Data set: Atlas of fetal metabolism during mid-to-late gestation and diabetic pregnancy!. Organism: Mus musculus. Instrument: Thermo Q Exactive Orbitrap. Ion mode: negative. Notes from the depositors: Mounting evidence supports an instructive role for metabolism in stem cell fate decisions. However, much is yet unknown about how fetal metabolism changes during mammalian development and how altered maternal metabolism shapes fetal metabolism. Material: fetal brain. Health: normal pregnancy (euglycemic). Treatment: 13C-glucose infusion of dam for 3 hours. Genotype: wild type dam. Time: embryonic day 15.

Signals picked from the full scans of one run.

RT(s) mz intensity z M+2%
110 435.2502 5.2e4 - -
110 324.2173 4.0e4 - -
113 170.1173 1.7e5 - -
113 242.1752 1.4e5 - -
113 528.2919 1.3e5 - -
113 182.9878 1.0e5 - -
113 187.0963 8.0e4 - -
113 465.1430 5.9e4 - -
113 257.1386 5.8e4 - -
113 721.3967 5.3e4 - -
116 246.0796 2.1e5 - -
116 187.1327 1.0e5 - -
116 345.2060 9.3e4 - -
116 415.1389 8.6e4 - -
116 213.1121 6.3e4 - -
116 361.2010 6.0e4 - -
116 89.0413 5.3e4 - -
116 145.1219 5.2e4 - -
116 184.9513 2.8e4 - -
119 213.1598 1.6e5 - -
119 171.1013 1.5e5 - -
119 188.0375 1.5e5 - -
119 201.1121 1.3e5 - -
119 145.0855 1.2e5 - -
119 313.1189 8.2e4 - -
119 175.0962 5.9e4 - -
119 227.0915 5.4e4 - -
119 185.0263 5.0e4 - -
119 197.0808 4.1e4 - -
119 186.0758 3.5e4 - -
119 241.1072 3.2e4 - -
122 173.1170 1.9e5 - -
122 189.1120 1.8e5 - -
122 200.1281 1.7e5 - -
122 159.0648 1.6e5 - -
122 241.1436 1.2e5 - -
122 233.1020 1.1e5 - -
122 173.0806 1.1e5 - -
122 183.1013 1.1e5 - -
122 127.0750 8.7e4 - -
122 218.0481 8.7e4 - -
122 185.0806 8.5e4 - -
122 205.1071 8.3e4 - -
122 169.0858 7.9e4 - -
122 226.1074 6.4e4 - -
122 243.1593 5.4e4 - -
122 203.0915 5.1e4 - -
122 201.0756 5.0e4 - -
122 215.0914 4.8e4 - -
122 213.0764 4.7e4 - -
122 217.1072 4.6e4 - -
122 363.2167 4.3e4 - -
122 152.0703 4.2e4 - -
125 165.0544 1.4e5 - -
125 182.9545 8.6e4 - -
125 140.0702 7.7e4 - -
125 310.1289 4.6e4 - -
125 273.0909 4.5e4 - -
125 391.0553 3.8e4 - -
128 220.0638 2.2e5 - -
128 113.0229 5.2e4 - -
128 156.0652 4.4e4 - -
128 208.0274 2.9e4 - -
128 904.5497 1.7e4 - -
131 182.8967 1.1e5 - -
131 145.0491 7.7e4 - -
131 191.1016 6.8e4 - -
131 876.5193 2.5e4 - -
131 151.0385 2.4e4 - -
131 103.0749 2.2e4 - -
134 91.0206 1.8e5 - -
134 665.2996 1.1e5 1 -
134 242.0062 6.2e4 - -
134 206.0212 4.4e4 - -
134 249.0871 2.8e4 - -
134 201.1233 1.7e4 - -
138 158.0808 1.1e5 - -
138 178.0496 3.7e4 - -
138 139.0056 3.1e4 - -
138 166.0292 2.8e4 - -
138 171.1125 2.2e4 - -
138 214.9870 1.7e4 - -
138 271.0939 1.4e4 - -
141 93.0162 3.1e4 - -
141 200.0377 3.0e4 - -
141 206.1385 2.2e4 - -
141 215.0551 1.8e4 - -
141 236.1727 1.5e4 - -
141 164.9538 1.5e4 - -
144 121.0229 1.3e5 - -
144 186.1122 1.2e5 - -
144 296.0814 1.1e5 - -
144 182.9550 8.3e4 - -
144 149.0263 6.4e4 - -
144 121.0177 4.1e4 - -
144 275.1029 2.3e4 - -
144 127.0498 2.1e4 - -
144 188.0338 2.1e4 - -
147 121.0317 9.8e4 - -
147 77.0380 4.7e4 - -
147 161.0806 2.0e4 - -
150 188.9851 6.4e4 - -
150 277.0588 3.1e4 - -
150 727.3710 2.8e4 - -
150 411.1872 2.7e4 - -
150 114.0545 2.2e4 - -
150 128.0702 1.3e4 - -
154 241.0820 1.4e5 1 -
154 121.0234 1.3e5 - -
154 115.0020 6.3e4 - -
154 123.9006 5.5e4 - -
154 121.0339 5.1e4 - -
154 304.0777 4.5e4 - -
154 174.0218 3.1e4 - -
154 185.0283 2.5e4 - -
154 125.8982 2.0e4 - -
154 138.9401 1.7e4 - -
154 154.9971 1.7e4 - -
154 273.0293 1.6e4 - -
157 121.0625 1.7e5 1 -
157 121.0389 1.6e5 - -
157 182.9380 7.2e4 - -
157 130.9297 5.5e4 - -
157 232.1180 5.4e4 - -
157 105.9345 4.2e4 - -
157 114.9348 4.1e4 - -
157 184.9867 3.2e4 - -
157 99.0073 3.2e4 - -
157 132.9278 2.9e4 - -
157 166.1090 2.3e4 - -
157 132.8664 2.1e4 - -
157 182.9436 1.7e4 - -
157 192.1018 1.2e4 - -
157 132.0288 1.1e4 - -
160 131.0334 3.3e4 - -
160 121.0081 3.2e4 - -
160 121.0194 3.1e4 - -
160 125.0592 1.0e4 - -
163 151.0498 1.9e5 1 -
163 120.9917 1.4e5 - -
163 237.0905 9.0e4 - -
163 115.0021 7.5e4 - -
163 210.0066 6.5e4 - -
163 146.0267 6.1e4 - -
163 121.0467 6.1e4 - -
163 361.0449 5.5e4 - -
163 231.1341 2.7e4 - -
163 126.0546 1.9e4 - -
163 276.0540 1.4e4 - -
163 186.9642 1.1e4 - -
166 121.0129 1.9e5 - -
166 122.9661 6.9e4 - -
166 144.0651 5.3e4 - -
166 147.0648 3.3e4 - -
166 199.0170 2.7e4 - -
166 197.0216 2.2e4 - -
169 113.0341 9.2e4 - -
169 144.0110 9.0e4 - -
169 121.0451 7.5e4 - -
169 184.9667 5.3e4 - -
169 116.9270 3.8e4 - -
169 220.9351 3.3e4 - -
169 138.0546 2.7e4 - -
169 140.9767 2.4e4 - -
169 272.0180 2.4e4 - -
169 204.9121 2.1e4 - -
169 355.0967 1.9e4 - -
169 182.9801 1.7e4 - -
169 312.0103 1.6e4 - -
169 160.9480 1.5e4 - -
169 209.0894 1.5e4 - -
169 421.1673 1.4e4 - -
169 137.9852 1.3e4 - -
169 80.0103 1.1e4 - -
173 250.0358 1.2e5 - -
173 206.0456 1.1e5 - -
173 182.8965 1.1e5 - -
173 191.0813 5.5e4 - -
173 116.9581 4.5e4 - -
173 188.9382 3.8e4 - -
173 184.8931 3.5e4 - -
173 290.0285 3.5e4 - -
173 377.1409 3.4e4 - -
173 211.0365 3.3e4 - -
173 343.0624 3.1e4 - -
173 165.9963 2.9e4 - -
173 173.9563 2.6e4 - -
173 416.9469 1.8e4 - -
173 156.9418 1.8e4 - -
173 228.9309 1.6e4 - -
173 140.9641 1.5e4 - -
173 174.9534 1.5e4 - -
173 277.1187 1.4e4 - -
176 177.0214 1.2e5 1 -
176 100.0211 6.7e4 - -
176 204.0324 3.1e4 - -
176 137.0341 2.7e4 - -
176 166.0472 1.7e4 - -
176 292.1394 1.7e4 - -
176 206.9487 1.4e4 - -
176 151.0057 1.3e4 - -
176 288.0572 1.2e4 - -
179 263.0434 2.9e4 - -
179 187.1074 2.7e4 - -
179 152.0450 2.0e4 - -
179 119.0700 2.0e4 - -
179 160.0965 1.7e4 - -
179 145.0240 1.5e4 - -
179 157.0605 1.1e4 - -
182 227.0662 9.7e4 - -
182 192.0323 8.9e4 1 -
182 217.1183 7.4e4 - -
182 290.0623 4.4e4 - -
182 255.0881 4.2e4 - -
182 281.0885 2.8e4 - -
182 397.1714 2.3e4 - -
182 195.0426 2.2e4 - -
182 390.9680 1.7e4 - -
182 230.1387 1.6e4 - -
182 255.0471 1.4e4 - -
186 162.0216 2.2e5 1 15
186 182.9548 8.7e4 - -
186 158.0445 6.0e4 - -
186 149.0454 3.4e4 - -
186 184.9517 2.9e4 - -
186 133.9903 2.9e4 - -
186 197.9621 2.4e4 - -
186 138.9861 1.9e4 - -
186 186.1490 1.8e4 - -
186 284.0881 1.7e4 - -
186 210.0432 1.7e4 - -
186 314.1350 1.6e4 - -
186 175.0600 1.2e4 - -
189 252.0868 7.8e4 1 -
189 167.0448 1.9e4 - -
189 89.0504 1.2e4 - -
189 279.2515 1.1e4 - -
189 258.1453 1.1e4 - -
192 704.3912 5.1e4 1 -
192 243.1341 4.1e4 - -
192 182.9299 3.6e4 - -
192 111.0070 3.1e4 - -
192 310.1150 2.3e4 - -
192 164.0736 1.9e4 - -
192 103.0350 1.0e4 - -
195 103.9975 1.4e5 - -
195 446.1767 7.0e4 1 -
195 215.1027 2.9e4 - -
195 462.0922 2.0e4 - -
195 184.9683 1.8e4 - -
195 103.0421 1.2e4 - -
195 199.9527 1.1e4 - -
198 259.0135 7.5e4 - -
198 261.0431 6.1e4 - -
198 218.1884 5.8e4 - -
198 254.0793 5.7e4 - -
198 436.1130 5.2e4 - -
198 186.0394 4.8e4 - -
198 381.1324 2.1e4 - -
198 111.0496 1.9e4 - -
198 103.0498 1.7e4 - -
198 438.1102 1.6e4 - -
202 163.0702 1.5e5 - -
202 218.0659 8.0e4 - -
202 218.1356 7.0e4 - -
202 218.0194 5.8e4 - -
202 456.2338 4.3e4 1 -
202 222.0761 3.2e4 - -
202 379.1710 3.0e4 - -
202 182.0450 2.6e4 - -
202 255.0968 2.2e4 - -
202 256.0766 1.7e4 - -
202 244.0989 1.5e4 - -
202 136.9899 1.4e4 - -
202 557.3277 1.1e4 - -
205 429.1897 1.0e5 1 -
205 262.0665 6.8e4 - -
205 218.0938 5.7e4 - -
205 179.0337 3.5e4 - -
205 321.0797 3.4e4 - -
205 256.0584 3.0e4 - -
205 218.0882 2.6e4 - -
205 219.1000 2.5e4 - -
205 151.0111 2.2e4 - -
205 266.0886 2.2e4 - -
205 166.0802 1.9e4 - -
205 218.0596 1.9e4 - -
205 382.1812 1.8e4 - -
205 136.0059 1.8e4 - -
205 171.0763 1.3e4 - -
208 212.0011 1.8e5 - -
208 132.0110 1.4e5 - -
208 163.0169 9.3e4 - -
208 182.9551 9.1e4 - -
208 309.1117 4.2e4 - -
208 162.0668 4.2e4 - -
208 459.1946 3.9e4 - -
208 215.0665 3.5e4 - -
208 451.1719 3.4e4 - -
208 257.0769 3.1e4 - -
208 399.0569 3.0e4 - -
208 207.0864 2.7e4 - -
208 197.9567 2.1e4 - -
208 103.0272 1.7e4 - -
208 275.9343 1.6e4 - -
208 392.1189 1.5e4 - -
208 182.9264 1.5e4 - -
208 278.0406 1.5e4 - -
208 237.0542 1.5e4 - -
208 114.0182 1.4e4 - -
208 346.0485 1.3e4 - -
208 195.0321 1.3e4 - -
208 94.9760 1.2e4 - -
208 344.0581 1.2e4 - -
208 407.1453 1.2e4 - -
208 478.1234 1.2e4 - -
208 226.9529 1.0e4 - -
211 322.0760 1.3e5 1 -
211 400.0531 1.2e5 1 -
211 218.1135 5.7e4 - -
211 218.1113 4.7e4 - -
211 146.0807 4.6e4 - -
211 298.9126 4.3e4 - -
211 445.1985 3.6e4 - -
211 194.9047 2.8e4 - -
211 218.1166 2.3e4 - -
211 88.0106 2.1e4 - -
211 236.0038 1.9e4 - -
211 235.9525 1.7e4 - -
211 470.0440 1.7e4 - -
211 320.8944 1.6e4 - -
211 134.9716 1.5e4 - -
211 422.0352 1.4e4 - -
211 478.0300 1.4e4 - -
211 71.0484 1.2e4 - -
214 182.9376 9.9e4 - -
214 182.9910 8.7e4 - -
214 198.9531 8.3e4 - -
214 218.0693 7.6e4 - -
214 144.0287 7.3e4 - -
214 258.9202 7.3e4 - -
214 188.0552 5.3e4 - -
214 90.0173 5.2e4 - -
214 256.0930 4.3e4 - -
214 184.9346 3.0e4 - -
214 221.0290 2.6e4 - -
214 363.1397 1.6e4 - -
214 182.9797 1.5e4 - -
214 297.9163 1.4e4 - -
214 440.1394 1.2e4 - -
218 180.0324 6.1e4 - -
218 409.1817 6.1e4 1 -
218 180.0402 5.6e4 - -
218 276.9308 5.5e4 - -
218 243.0800 4.0e4 - -
218 344.1454 1.8e4 - -
218 358.8795 1.3e4 - -
218 163.0599 1.2e4 - -
218 277.9305 1.2e4 - -
218 194.9388 1.2e4 - -
218 88.0025 1.2e4 - -
218 72.9683 1.1e4 - -
221 408.1136 1.2e5 1 -
221 183.0287 9.6e4 - -
221 88.0389 7.7e4 - -
221 166.1101 2.4e4 - -
221 95.0037 1.9e4 - -
221 225.0867 1.2e4 - -
221 194.0845 1.2e4 - -
224 164.0010 1.7e5 - -
224 182.9880 8.8e4 - -
224 166.0393 6.7e4 - -
224 400.0905 5.7e4 - -
224 120.9951 4.0e4 - -
224 165.9578 2.9e4 - -
224 430.0954 2.7e4 - -
224 133.0595 2.3e4 - -
224 202.0711 2.2e4 - -
224 110.9743 2.0e4 - -
224 148.0061 1.9e4 - -
224 416.0992 1.6e4 - -
224 400.1362 1.4e4 - -
224 422.0726 1.2e4 - -
227 181.0258 6.7e4 - -
227 166.0736 5.7e4 - -
227 210.9849 5.1e4 - -
227 167.0160 4.3e4 - -
227 370.9539 4.0e4 - -
227 407.1096 2.0e4 - -
227 362.9683 2.0e4 - -
227 227.9913 2.0e4 - -
227 489.1007 2.0e4 - -
227 170.0193 2.0e4 - -
227 412.1916 1.9e4 - -
227 371.0372 1.7e4 - -
227 328.1061 1.6e4 - -
227 301.0716 1.6e4 - -
227 409.1280 1.6e4 - -
227 174.0546 1.5e4 - -
227 392.0305 1.1e4 - -
